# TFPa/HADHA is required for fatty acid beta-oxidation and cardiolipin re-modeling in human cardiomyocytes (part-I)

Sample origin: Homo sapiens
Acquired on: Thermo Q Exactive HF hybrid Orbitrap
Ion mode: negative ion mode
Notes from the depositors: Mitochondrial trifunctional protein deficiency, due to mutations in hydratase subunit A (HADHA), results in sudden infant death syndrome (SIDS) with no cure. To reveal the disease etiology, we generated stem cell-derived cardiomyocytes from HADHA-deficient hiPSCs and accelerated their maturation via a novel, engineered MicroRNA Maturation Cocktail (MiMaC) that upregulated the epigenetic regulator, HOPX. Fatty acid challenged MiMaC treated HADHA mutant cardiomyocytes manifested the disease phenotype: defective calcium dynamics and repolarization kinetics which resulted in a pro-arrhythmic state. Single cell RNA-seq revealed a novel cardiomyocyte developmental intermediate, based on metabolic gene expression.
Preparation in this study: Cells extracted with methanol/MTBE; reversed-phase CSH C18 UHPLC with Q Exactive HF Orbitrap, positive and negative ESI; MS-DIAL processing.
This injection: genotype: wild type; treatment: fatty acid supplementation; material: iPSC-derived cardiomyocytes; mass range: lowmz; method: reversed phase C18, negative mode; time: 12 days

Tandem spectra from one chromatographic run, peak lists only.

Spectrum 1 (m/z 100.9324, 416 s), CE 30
100.9324 | 100
99.9246 | 64

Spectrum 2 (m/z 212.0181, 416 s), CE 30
156.0113 | 18
148.1122 | 100
146.0965 | 40
141.0005 | 29
136.0426 | 20
134.0268 | 5
92.0493 | 28

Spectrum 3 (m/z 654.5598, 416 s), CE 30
455.1536 | 100
296.8838 | 91
272.2926 | 85
152.0436 | 85
148.8320 | 80

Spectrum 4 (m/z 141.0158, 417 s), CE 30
141.0196 | 100
128.5975 | 72
123.3825 | 75
93.7050 | 70
76.6103 | 78
76.0136 | 69

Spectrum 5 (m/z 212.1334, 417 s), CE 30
212.1356 | 8
156.0116 | 24
148.1122 | 100
146.0965 | 47
141.0006 | 30
136.0426 | 20
134.0269 | 5
92.0493 | 30

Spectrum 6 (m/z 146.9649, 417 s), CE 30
147.1406 | 100

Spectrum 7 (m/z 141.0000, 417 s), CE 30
135.6288 | 96
92.1940 | 100

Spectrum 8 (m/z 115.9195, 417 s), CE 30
115.9196 | 100
99.9245 | 37
89.0132 | 34

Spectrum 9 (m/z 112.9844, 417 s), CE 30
83.8429 | 100
76.8129 | 97

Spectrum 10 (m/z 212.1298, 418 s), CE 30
156.0117 | 19
148.1122 | 100
146.0966 | 42
141.0005 | 24
136.0425 | 19
134.0269 | 5
92.0493 | 27

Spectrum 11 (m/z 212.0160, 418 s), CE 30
156.0116 | 22
148.1122 | 100
146.0965 | 47
141.0005 | 36
136.0428 | 24
134.0267 | 6
92.0494 | 31

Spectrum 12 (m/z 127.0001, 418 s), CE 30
79.9913 | 100
75.6164 | 97

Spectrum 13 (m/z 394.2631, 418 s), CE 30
304.2527 | 100
287.3550 | 91
167.5787 | 82
118.7667 | 86

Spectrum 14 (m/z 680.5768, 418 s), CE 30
669.5801 | 59
620.5855 | 87
490.3492 | 56
304.2534 | 100
290.0135 | 51
237.1610 | 55
182.9035 | 59

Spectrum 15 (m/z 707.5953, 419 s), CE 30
647.5283 | 100
629.5239 | 93
381.7747 | 80
288.8554 | 80
230.7989 | 74
211.1649 | 73
190.2214 | 68
150.9577 | 75

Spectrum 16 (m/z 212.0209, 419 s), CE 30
156.0113 | 20
148.1122 | 100
146.0965 | 45
141.0006 | 31
136.0426 | 18
92.0493 | 23

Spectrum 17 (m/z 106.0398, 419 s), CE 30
106.0398 | 100
89.5506 | 3
87.3396 | 3

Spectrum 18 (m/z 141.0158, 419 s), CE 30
141.0194 | 100
106.0106 | 57

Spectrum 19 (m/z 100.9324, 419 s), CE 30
100.9324 | 100
87.9945 | 1
81.8884 | 1

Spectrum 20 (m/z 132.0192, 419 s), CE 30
132.0183 | 64
91.0289 | 96
84.1192 | 49
78.9169 | 52
77.0131 | 100

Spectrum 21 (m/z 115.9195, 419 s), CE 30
115.9197 | 100
99.9248 | 29
89.0131 | 25

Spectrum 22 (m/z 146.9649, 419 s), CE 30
91.1035 | 89
78.4523 | 71
77.6168 | 100

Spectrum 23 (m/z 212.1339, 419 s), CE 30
156.0115 | 21
148.1121 | 100
146.0965 | 41
141.0005 | 27
136.0427 | 22
92.0494 | 28

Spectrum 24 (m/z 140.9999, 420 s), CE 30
138.5517 | 100
100.6392 | 85
87.2406 | 91

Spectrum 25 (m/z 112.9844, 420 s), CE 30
96.0295 | 90
90.6663 | 96
90.1163 | 91
79.6398 | 100

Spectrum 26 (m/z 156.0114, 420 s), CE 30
156.0115 | 100
129.0444 | 2
92.0493 | 39
79.9798 | 1
78.9724 | 1

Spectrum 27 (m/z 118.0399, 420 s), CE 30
118.0397 | 100
115.9603 | 7
100.9245 | 37
91.0287 | 49

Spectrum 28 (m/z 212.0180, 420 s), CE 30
156.0115 | 22
148.1122 | 100
146.0965 | 45
141.0005 | 30
136.0427 | 22
134.0270 | 6
92.0493 | 31

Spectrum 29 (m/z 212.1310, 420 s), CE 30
156.0116 | 18
148.1121 | 100
146.0965 | 42
141.0004 | 30
136.0425 | 20
134.0269 | 5
92.0493 | 26

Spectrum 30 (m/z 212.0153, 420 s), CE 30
212.0143 | 6
156.0115 | 18
148.1122 | 100
146.0965 | 44
141.0004 | 28
136.0426 | 19
92.0494 | 26

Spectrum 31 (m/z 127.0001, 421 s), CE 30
112.0437 | 95
84.9111 | 100
74.0780 | 87

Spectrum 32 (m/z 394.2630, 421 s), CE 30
389.9904 | 20
215.6721 | 100
207.1285 | 19
80.6265 | 20

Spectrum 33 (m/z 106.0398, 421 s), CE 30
106.0399 | 100

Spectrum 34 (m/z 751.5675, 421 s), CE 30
158.9746 | 51
115.9195 | 100
100.9324 | 36

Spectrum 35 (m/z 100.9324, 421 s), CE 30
100.9324 | 100
73.9740 | 1

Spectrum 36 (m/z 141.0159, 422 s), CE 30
141.0191 | 100
133.1147 | 70
128.0443 | 62
119.0374 | 65
114.9043 | 59
92.9346 | 57
89.9946 | 59
84.9262 | 50
83.8975 | 55
79.9822 | 51
75.0172 | 59
74.9702 | 60
73.0222 | 52
72.1001 | 65

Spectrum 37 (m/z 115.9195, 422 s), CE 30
115.9195 | 100
109.0698 | 5
99.9246 | 25
89.0133 | 31

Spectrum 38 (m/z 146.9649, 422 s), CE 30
104.1660 | 100
73.6434 | 95
71.0156 | 84

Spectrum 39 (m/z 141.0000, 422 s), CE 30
130.5667 | 88
113.7832 | 100
75.9239 | 87
71.2816 | 85

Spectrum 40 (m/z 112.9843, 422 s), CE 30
83.1349 | 100

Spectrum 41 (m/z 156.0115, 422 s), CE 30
156.0115 | 100
129.0443 | 1
92.0494 | 36
88.0026 | 1
78.9723 | 2

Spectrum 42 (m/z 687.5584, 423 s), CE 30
548.8668 | 63
531.9540 | 59
259.4781 | 53
238.1957 | 49
220.7065 | 100
124.5615 | 53
79.3538 | 51

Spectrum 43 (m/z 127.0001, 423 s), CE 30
106.0119 | 91
72.7519 | 100
70.3308 | 88

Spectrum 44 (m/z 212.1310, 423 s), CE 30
156.0117 | 19
148.1122 | 100
146.0966 | 43
141.0004 | 29
136.0428 | 23
92.0493 | 23

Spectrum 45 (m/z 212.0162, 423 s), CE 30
212.0146 | 5
156.0116 | 23
148.1122 | 100
146.0965 | 49
141.0005 | 32
136.0427 | 21
92.0493 | 29

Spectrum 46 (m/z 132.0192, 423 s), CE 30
123.2602 | 29
91.0290 | 56
79.7064 | 26
77.0131 | 100

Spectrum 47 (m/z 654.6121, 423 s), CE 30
594.5933 | 100
592.5885 | 8
327.3299 | 9
326.3246 | 23
325.3240 | 9
304.2446 | 11
180.0295 | 6
161.0177 | 6
119.8951 | 6

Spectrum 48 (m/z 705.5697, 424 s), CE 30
677.2932 | 16
645.5291 | 100
627.5220 | 97
459.1177 | 17
250.1512 | 17
112.9839 | 32

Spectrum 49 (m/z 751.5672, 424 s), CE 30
158.9745 | 60
115.9195 | 100
100.9324 | 37
99.9246 | 3

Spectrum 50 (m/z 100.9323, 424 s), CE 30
100.9324 | 100
99.9246 | 58

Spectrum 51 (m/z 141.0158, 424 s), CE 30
141.0189 | 100
123.9194 | 61
111.5552 | 59
103.0247 | 60

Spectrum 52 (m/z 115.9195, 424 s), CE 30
115.9195 | 100
99.9246 | 13
89.0131 | 38

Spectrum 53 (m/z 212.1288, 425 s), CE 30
156.0117 | 19
148.1122 | 100
146.0966 | 40
141.0005 | 30
136.0426 | 21
134.0272 | 5
92.0494 | 25

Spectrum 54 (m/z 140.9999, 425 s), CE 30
114.0085 | 90
98.6065 | 100
80.6918 | 84

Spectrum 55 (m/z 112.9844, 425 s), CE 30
95.9845 | 100

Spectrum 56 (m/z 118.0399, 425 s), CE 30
118.0398 | 100
100.9611 | 10
100.9246 | 20
91.0289 | 37

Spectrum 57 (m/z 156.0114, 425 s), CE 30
156.0116 | 100
129.0449 | 2
102.0095 | 1
92.0493 | 41
79.9797 | 3
78.9722 | 3

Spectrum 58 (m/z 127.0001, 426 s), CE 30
123.0781 | 85
109.1392 | 89
108.0470 | 80
107.8719 | 99
106.9519 | 89
104.0826 | 80
98.0842 | 96
95.0523 | 86
95.0453 | 100
91.8841 | 89
89.0534 | 96
84.9381 | 100

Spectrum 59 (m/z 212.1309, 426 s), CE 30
156.0113 | 24
148.1122 | 100
146.0966 | 48
141.0005 | 30
136.0426 | 22
134.0268 | 8
92.0493 | 31

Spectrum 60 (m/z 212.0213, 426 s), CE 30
156.0113 | 19
148.1122 | 100
146.0966 | 45
141.0005 | 30
136.0428 | 21
92.0494 | 25
